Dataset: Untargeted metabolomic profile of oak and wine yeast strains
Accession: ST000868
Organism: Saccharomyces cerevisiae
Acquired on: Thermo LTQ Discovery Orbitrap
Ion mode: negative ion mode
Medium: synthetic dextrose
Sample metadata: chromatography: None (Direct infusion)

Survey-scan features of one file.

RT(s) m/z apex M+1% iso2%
3 292.892 5.7e4 - -
4 699.852 4.4e4 - -
4 448.274 2.8e4 - -
4 96.961 6.1e6 - -
4 367.106 1.0e6 - -
4 366.110 2.4e5 - -
4 168.028 2.1e5 - -
4 359.120 1.5e5 - -
4 328.059 1.4e5 - -
4 325.126 1.0e5 - -
4 352.225 5.1e4 - -
4 205.053 4.0e4 - -
5 307.195 1.2e6 14 4
5 293.180 8.3e5 15 -
5 279.164 6.6e5 - -
5 265.149 4.4e5 14 -
5 337.206 1.7e5 - -
5 323.190 1.5e5 - -
5 238.892 1.4e5 - -
5 118.943 1.3e5 - -
5 393.086 9.1e4 - -
5 287.978 7.7e4 - -
5 173.105 7.4e4 - -
5 260.874 6.3e4 - -
5 360.971 6.2e4 - -
5 353.201 5.6e4 - -
5 425.258 4.9e4 - -
5 276.848 4.7e4 - -
5 178.973 4.3e4 - -
5 216.919 3.7e5 - -
5 178.964 2.7e5 - -
5 285.010 1.4e5 - -
5 174.938 1.1e5 - -
5 174.948 8.3e4 - -
5 265.012 6.2e4 - -
5 426.027 6.0e4 - -
5 190.964 6.0e4 - -
5 775.464 6.0e4 - -
5 229.012 5.7e4 - -
5 358.842 5.4e4 - -
5 677.499 4.8e4 - -
5 486.011 4.7e4 - -
5 154.063 3.5e4 - -
6 96.961 1.5e7 - -
6 299.006 1.8e5 - -
6 272.089 1.3e5 - -
6 338.990 1.8e5 - -
6 117.037 8.2e4 - -
6 297.154 5.8e4 - -
7 336.860 2.4e5 - -
7 325.185 1.8e5 - -
7 311.169 1.7e5 - -
7 369.040 4.5e4 - -
7 330.852 2.2e5 - -
7 314.877 1.7e5 - -
7 241.218 8.8e4 - -
7 450.801 6.4e4 - -
8 98.965 1.6e5 - -
8 299.260 1.4e5 - -
8 130.088 1.2e5 - -
8 81.954 1.0e5 - -
8 339.201 9.3e4 - -
8 297.244 5.9e4 - -
8 223.029 5.0e4 - -
8 218.914 4.6e4 - -
8 282.954 4.1e4 - -
8 254.079 3.7e4 - -
8 194.928 7.3e6 - -
8 255.233 2.8e6 14 -
8 216.910 2.7e6 - -
8 79.958 2.6e6 - -
8 227.202 1.7e6 13 -
8 253.218 5.3e5 17 -
8 196.924 5.0e5 - -
8 352.834 4.2e5 - -
8 199.171 1.8e5 - -
8 59.014 1.7e5 - -
8 143.108 1.4e5 - -
8 91.041 1.3e5 - -
8 97.960 1.1e5 - -
8 196.932 9.0e4 - -
8 88.041 8.4e4 - -
8 309.175 6.3e4 - -
8 156.928 5.6e4 - -
8 251.097 3.9e4 - -
9 96.961 2.0e7 - -
9 98.956 9.3e5 - -
9 281.249 7.7e5 22 -
9 89.025 4.6e5 - -
9 101.025 4.0e5 - -
9 171.140 3.9e5 - -
9 113.025 3.6e5 - -
9 128.036 3.1e5 - -
9 71.014 2.9e5 - -
9 368.808 2.5e5 - -
9 271.229 2.4e5 17 -
9 218.906 2.1e5 - -
9 143.047 1.3e5 - -
9 87.009 8.0e4 - -
9 132.997 7.7e4 - -
9 95.014 7.2e4 - -
9 354.830 6.7e4 - -
9 195.927 6.3e4 - -
9 466.774 4.5e4 - -
9 209.086 3.6e4 - -
9 312.173 3.1e4 - -
9 285.271 3.0e4 - -
9 160.008 3.0e4 - -
9 78.959 3.7e5 - -
9 234.879 1.4e5 - -
9 488.756 1.2e5 - -
9 472.783 9.8e4 - -
9 442.000 4.8e4 - -
9 266.959 4.7e4 - -
10 232.884 2.7e6 - -
10 116.072 7.6e4 - -
10 114.057 4.6e4 - -
10 269.213 4.2e4 - -
10 210.089 3.5e4 - -
10 194.937 1.1e6 - -
10 404.045 2.4e5 - -
10 314.980 1.9e5 - -
10 224.948 1.4e5 - -
10 234.883 9.8e4 - -
10 125.025 6.1e4 - -
10 504.730 5.6e4 - -
10 233.883 5.1e4 - -
10 356.991 4.7e4 - -
11 495.044 1.3e5 - -
11 390.790 1.2e5 - -
11 118.981 7.5e4 - -
11 281.970 6.8e4 - -
11 244.014 6.6e4 - -
11 254.904 5.2e4 - -
11 184.986 5.0e4 - -
11 96.970 7.8e5 - -
11 272.057 2.4e5 - -
11 111.009 1.7e5 - -
11 379.070 1.3e5 - -
11 393.086 1.2e5 - -
11 206.938 9.5e4 - -
11 138.981 3.5e4 - -
11 111.021 3.0e4 - -
11 265.021 2.6e4 - -
12 232.893 3.0e5 - -
12 270.840 1.7e5 - -
12 450.903 1.4e5 - -
12 254.959 1.0e5 - -
12 232.903 8.1e4 - -
12 171.007 6.1e4 - -
12 243.030 5.9e4 - -
12 406.764 5.3e4 - -
12 129.020 3.8e4 - -
12 85.011 3.0e4 - -
12 277.024 9.8e5 6 4
12 306.077 4.3e5 - -
12 254.866 2.2e5 - -
12 259.023 1.6e5 - -
12 321.064 1.3e5 - -
12 265.996 7.8e4 - -
12 108.997 7.3e4 - -
12 216.929 4.9e4 - -
12 775.466 4.3e4 - -
12 281.979 4.1e4 - -
12 320.067 3.6e4 - -
13 146.046 2.1e6 4 -
13 277.034 4.4e5 7 -
13 134.917 1.7e5 - -
13 85.030 1.4e5 - -
13 168.991 1.4e5 - -
13 335.080 1.3e5 - -
13 434.930 1.2e5 - -
13 194.947 1.1e5 - -
13 319.926 7.5e4 - -
13 344.033 7.0e4 - -
13 115.041 6.9e4 - -
13 363.111 6.3e4 - -
13 280.986 6.1e4 - -
13 486.008 4.9e4 - -
13 376.945 4.5e4 - -
13 321.100 4.2e4 - -
13 133.015 3.6e4 - -
13 318.941 3.6e4 - -
13 72.994 2.9e4 - -
13 173.094 2.3e4 - -
13 367.106 2.4e6 11 2
13 102.057 4.2e5 - -
13 184.002 1.9e5 - -
13 307.085 1.4e5 - -
13 187.042 9.9e4 - -
13 303.952 8.6e4 - -
13 555.155 6.6e4 - -
13 188.057 6.5e4 - -
13 157.032 5.2e4 - -
13 139.008 4.5e4 - -
13 308.795 2.8e4 - -
14 145.062 1.2e6 5 -
14 366.110 5.4e5 - -
14 132.031 4.1e5 - -
14 247.064 2.1e5 - -
14 326.110 1.9e5 - -
14 127.052 1.3e5 - -
14 354.153 1.2e5 - -
14 292.822 8.1e4 - -
14 228.920 5.7e4 - -
14 302.968 5.6e4 - -
14 246.067 5.0e4 - -
14 280.995 4.9e4 - -
14 472.885 4.7e4 - -
14 533.000 2.7e4 - -
14 325.126 5.1e5 10 -
14 131.083 4.3e5 - -
14 174.089 4.0e5 - -
14 154.063 1.1e5 - -
14 215.033 1.1e5 - -
14 283.030 8.7e4 - -
14 158.971 8.0e4 - -
14 352.937 5.2e4 - -
14 383.115 5.1e4 - -
14 244.894 4.1e4 - -
14 199.002 3.3e4 - -
14 196.959 2.1e4 - -
15 276.848 7.4e4 - -
15 104.036 7.2e4 - -
15 217.012 6.5e4 - -
15 221.013 2.7e4 - -
15 179.057 1.1e6 6 -
15 359.120 6.1e5 14 -
15 161.046 2.4e5 - -
15 59.014 1.7e5 - -
15 168.028 1.1e5 - -
15 156.991 1.1e5 - -
15 141.018 1.1e5 - -
15 118.051 9.9e4 - -
15 336.962 6.4e4 - -
15 167.044 6.2e4 - -
15 284.100 5.5e4 - -
15 153.018 5.0e4 - -
15 268.860 5.0e4 - -
15 325.933 3.6e4 - -
15 148.992 3.4e4 - -
15 196.813 3.3e4 - -
15 303.961 2.9e4 - -
16 143.036 1.5e5 - -
16 216.125 4.5e4 - -
16 266.005 3.3e4 - -
16 282.034 2.8e4 - -
16 353.169 3.9e4 - -
16 212.045 3.7e4 - -
17 341.908 3.9e4 - -
17 174.909 2.9e4 - -
17 119.036 2.1e5 - -
17 183.018 7.9e4 - -
17 131.036 7.0e4 - -
17 252.886 4.0e4 - -
18 157.064 1.6e5 - -
18 57.035 8.1e4 - -
18 169.028 3.3e4 - -
18 127.038 3.1e4 - -
18 94.981 2.5e6 - -
18 281.108 1.0e5 - -
18 256.855 8.7e4 - -
18 198.906 7.1e4 - -
18 290.842 7.0e4 - -
18 346.838 4.5e4 - -
18 330.864 3.7e4 - -
18 141.054 3.4e4 - -
18 112.986 3.1e4 - -
18 172.098 2.8e4 - -
19 358.800 7.7e4 - -
19 304.849 5.0e4 - -
19 156.945 4.5e4 - -
19 147.068 4.2e4 - -
19 205.053 5.2e4 - -
19 150.948 4.8e4 - -
19 311.296 4.5e4 - -
19 216.956 4.4e4 - -
19 782.986 3.5e4 - -
20 354.832 5.8e4 - -
20 195.741 4.3e4 - -
20 235.041 3.6e4 - -
20 66.086 2.4e4 - -
20 336.818 5.9e4 - -
20 292.828 3.8e4 - -
20 157.124 3.5e4 - -
21 486.005 4.6e4 - -
21 288.875 4.1e4 - -
22 159.007 1.5e5 - -
22 115.017 1.3e5 - -
22 225.008 4.9e4 - -
22 262.878 4.1e4 - -
22 116.963 3.3e4 - -
22 248.870 3.3e4 - -
22 236.862 2.9e5 - -
22 160.950 2.6e5 - -
22 276.854 1.3e5 - -
22 238.860 7.3e4 - -
22 376.813 4.0e4 - -
22 188.903 3.9e4 - -
22 302.891 3.8e4 - -
22 398.793 3.3e4 - -
23 196.963 8.4e4 - -
23 308.928 4.8e4 - -
23 279.003 3.8e4 - -
23 318.901 1.2e5 - -
23 348.826 4.7e4 - -
24 220.888 7.3e5 - -
24 116.960 2.4e5 - -
24 342.826 2.0e5 - -
24 270.849 1.2e5 - -
24 230.950 8.9e4 - -
24 211.061 7.0e4 - -
24 145.099 5.6e4 - -
24 154.916 4.9e4 - -
24 344.824 4.3e4 - -
24 333.000 3.6e4 - -
24 680.329 3.2e4 - -
24 320.844 1.3e5 - -
24 195.751 6.1e4 - -
24 278.852 3.7e4 - -
24 134.917 3.4e4 - -
25 78.967 3.0e4 - -
26 75.963 2.7e4 - -
27 254.875 1.6e5 - -
27 220.981 3.1e4 - -
28 143.108 2.8e4 - -
28 311.296 4.0e4 - -
29 60.993 6.1e4 - -
29 116.963 3.9e4 - -
29 382.818 4.5e4 - -
29 241.218 3.3e4 - -
30 219.068 2.7e4 - -
32 486.008 5.0e4 - -
32 699.848 4.4e4 - -
32 195.758 3.6e4 - -
33 262.992 2.6e4 - -
34 195.747 7.4e4 - -
34 238.860 3.2e4 - -
35 330.865 3.5e4 - -
35 328.850 3.2e4 - -
36 680.280 5.5e4 - -
36 196.814 2.8e4 - -
36 66.086 2.6e4 - -
36 118.943 2.6e4 - -
37 234.933 3.3e4 - -
38 782.988 3.8e4 - -
38 150.948 3.2e4 - -
38 344.865 2.7e4 - -
39 103.041 3.7e5 - -
39 157.124 3.4e4 - -
41 322.884 4.3e4 - -
42 334.897 3.5e4 - -
